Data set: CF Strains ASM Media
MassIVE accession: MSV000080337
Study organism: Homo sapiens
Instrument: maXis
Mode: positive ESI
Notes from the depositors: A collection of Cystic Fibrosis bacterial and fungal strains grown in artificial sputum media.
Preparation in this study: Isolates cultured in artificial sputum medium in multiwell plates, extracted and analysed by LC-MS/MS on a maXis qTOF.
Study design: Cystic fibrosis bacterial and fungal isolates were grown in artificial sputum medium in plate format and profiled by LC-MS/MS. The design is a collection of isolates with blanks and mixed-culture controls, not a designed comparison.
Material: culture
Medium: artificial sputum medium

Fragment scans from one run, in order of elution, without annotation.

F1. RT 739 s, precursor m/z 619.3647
-----
203.967  33
262.256  33
274.932  36
299.142  27
309.954  29
331.960  31
337.200  39
393.970  44
395.137  35
415.963  36
435.238  27
478.069  30
540.005  60
541.010  29
564.380  32
573.365  29
616.575  41
619.371  100
-----

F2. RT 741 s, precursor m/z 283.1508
-----
134.090  11
144.081  14
146.063  13
146.092  18
158.066  11
169.119  14
174.051  14
174.088  12
175.061  23
186.055  100
188.068  12
200.074  11
201.073  13
202.092  11
215.055  14
240.280  11
253.112  13
268.292  12
-----

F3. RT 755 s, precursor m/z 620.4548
-----
258.156  13
269.926  17
289.705  18
331.959  18
393.307  16
413.991  14
415.969  16
477.991  41
493.322  14
508.797  16
528.672  15
540.008  43
558.020  16
560.497  100
561.511  17
573.367  27
617.420  16
618.618  24
-----

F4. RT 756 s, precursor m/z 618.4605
-----
109.060  24
233.218  27
268.983  27
289.999  27
330.951  32
392.098  26
413.983  24
432.299  25
477.989  25
505.409  25
540.008  77
558.017  50
560.506  100
561.506  71
573.476  36
574.372  24
615.582  36
615.678  31
-----

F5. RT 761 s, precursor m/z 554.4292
-----
55.988  12
87.041  17
105.031  13
113.929  14
144.987  12
177.115  12
229.117  16
283.268  23
288.193  100
288.269  12
289.197  22
291.209  15
366.366  12
390.372  11
465.362  11
551.621  28
551.675  12
552.632  16
-----

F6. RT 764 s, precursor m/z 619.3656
-----
87.042  19
115.078  19
125.990  17
210.959  16
219.026  17
264.272  17
269.938  26
275.034  17
333.948  17
354.938  17
457.988  17
475.994  23
479.005  16
540.011  44
558.012  27
573.363  32
577.341  18
619.366  100
-----

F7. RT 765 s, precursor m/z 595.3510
-----
117.091  8
133.085  11
162.138  8
309.324  18
310.310  23
311.319  8
327.331  56
381.210  9
503.291  10
507.537  9
509.500  11
537.393  100
538.394  25
539.402  8
541.218  10
541.935  8
580.531  11
593.606  23
-----

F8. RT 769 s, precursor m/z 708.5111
-----
115.074  15
164.008  13
270.857  14
448.875  14
495.267  59
496.270  19
551.327  100
552.331  19
553.341  21
607.391  85
608.396  61
609.400  23
639.496  23
641.493  14
663.452  61
664.462  23
665.458  16
705.438  14
-----

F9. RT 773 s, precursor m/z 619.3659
-----
145.013  17
255.076  28
264.261  26
265.282  20
267.947  22
269.925  16
289.946  17
291.928  15
456.985  16
464.821  17
540.005  100
541.042  20
555.040  17
561.503  16
575.924  19
616.452  21
616.580  18
619.367  77
-----

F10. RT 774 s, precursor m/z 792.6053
-----
84.078  10
87.051  15
128.029  14
130.094  10
130.157  100
132.104  13
157.120  14
207.151  14
233.066  10
429.262  14
495.281  15
551.334  19
607.384  19
649.516  11
651.024  11
663.466  28
664.481  11
665.461  13
-----

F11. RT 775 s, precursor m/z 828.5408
-----
93.883  11
115.072  13
124.085  12
163.073  10
164.116  13
165.114  18
166.096  100
167.100  24
426.405  10
445.274  9
495.284  11
608.404  11
663.422  12
686.486  12
686.689  8
697.252  10
737.494  8
823.526  10
-----

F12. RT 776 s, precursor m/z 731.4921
-----
147.113  2
184.071  5
377.258  3
459.282  2
608.550  2
685.432  10
686.436  100
686.509  5
686.849  3
687.441  92
687.555  6
688.444  31
688.945  2
689.449  5
691.415  3
705.455  3
705.558  2
727.471  3
-----

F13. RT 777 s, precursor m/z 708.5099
-----
219.203  7
439.203  10
495.265  46
495.329  10
496.265  16
497.280  10
551.327  76
552.327  42
553.331  13
607.389  97
608.393  44
608.495  7
609.392  12
663.448  100
664.457  43
664.758  6
665.457  12
706.437  7
-----

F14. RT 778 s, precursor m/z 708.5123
-----
210.114  9
383.151  7
495.262  39
496.270  25
498.270  8
551.329  89
552.330  50
553.332  17
607.393  100
608.394  48
609.402  13
663.456  83
663.545  16
664.459  34
665.451  14
687.451  9
705.437  8
708.517  8
-----

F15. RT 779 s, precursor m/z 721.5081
-----
184.071  6
287.179  4
495.267  21
496.270  4
537.394  3
551.328  28
552.333  10
553.334  4
578.520  4
607.390  30
608.392  11
609.396  3
663.456  21
664.453  5
665.457  5
666.482  4
685.435  100
686.435  5
-----

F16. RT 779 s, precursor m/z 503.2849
-----
90.973  13
153.050  10
168.074  10
256.912  17
279.194  15
284.293  12
371.167  10
379.026  10
394.336  10
427.333  9
430.297  10
457.277  42
458.276  15
471.190  12
501.328  10
501.403  13
501.492  12
503.285  100
-----

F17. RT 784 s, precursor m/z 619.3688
-----
247.927  22
264.268  65
282.319  18
309.955  18
366.780  19
373.959  17
396.986  17
413.979  30
475.983  20
477.203  19
540.008  44
573.355  18
579.547  19
588.892  18
611.468  19
615.599  30
616.591  29
619.368  100
-----

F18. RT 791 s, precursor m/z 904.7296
-----
124.085  16
125.090  5
131.974  5
162.078  8
242.284  100
243.289  11
244.179  6
244.301  5
246.242  5
247.165  30
272.249  5
356.066  7
512.808  6
575.487  6
607.400  10
627.563  6
663.442  8
664.456  6
-----

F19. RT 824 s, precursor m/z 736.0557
-----
115.034  20
232.929  9
282.084  8
325.936  14
455.261  9
481.336  10
504.711  11
513.177  12
517.306  8
528.255  10
540.876  9
567.667  8
585.259  9
605.719  13
622.050  11
644.013  100
644.153  12
645.012  26
-----

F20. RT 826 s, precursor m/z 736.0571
-----
90.976  12
115.035  17
149.014  11
318.951  13
325.211  11
355.830  11
377.038  9
420.877  11
447.907  9
522.583  9
530.639  10
532.444  12
584.673  10
610.828  9
622.007  10
644.011  100
645.024  25
647.761  10
-----

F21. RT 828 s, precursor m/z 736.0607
-----
115.034  12
198.012  12
475.250  11
490.869  12
491.658  12
530.790  12
539.966  13
540.017  13
547.256  17
579.737  12
588.298  12
603.784  12
623.052  22
630.803  13
643.760  13
644.012  100
645.024  20
645.537  13
-----
